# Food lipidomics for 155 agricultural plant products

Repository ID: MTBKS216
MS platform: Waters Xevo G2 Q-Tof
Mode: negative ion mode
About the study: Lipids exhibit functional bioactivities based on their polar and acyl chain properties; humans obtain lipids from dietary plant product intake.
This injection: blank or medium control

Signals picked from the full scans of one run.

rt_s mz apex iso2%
388 134.037 2.1e2 -
388 261.886 1.8e2 -
388 231.932 1.5e2 -
389 164.834 2.4e2 -
389 119.026 1.4e2 -
389 697.484 2.8e2 -
389 146.880 1.5e2 -
390 671.468 2.9e2 -
390 324.710 2.1e2 -
391 112.986 1.5e2 -
391 182.837 2.0e2 -
391 122.037 2.9e2 -
392 142.882 2.1e2 -
392 216.909 1.6e2 -
392 100.934 2.4e2 -
392 162.844 4.3e2 -
392 199.799 2.8e2 -
392 224.896 2.3e2 -
393 142.887 5.0e2 -
393 144.883 4.3e2 -
393 139.010 2.3e2 -
393 191.026 1.7e2 -
393 137.024 1.5e2 -
393 136.048 1.8e2 -
393 124.052 1.7e2 -
394 216.886 2.6e2 -
394 324.718 2.6e2 -
394 288.757 1.8e2 -
394 167.880 1.4e2 -
394 123.058 3.3e2 -
394 160.842 2.0e2 -
394 187.862 3.7e2 -
394 671.463 1.9e2 -
394 432.629 1.2e2 -
395 142.883 4.6e2 -
395 181.936 1.6e2 -
395 430.632 2.8e2 -
395 359.885 2.2e2 -
396 182.836 2.8e2 -
396 263.888 1.8e2 -
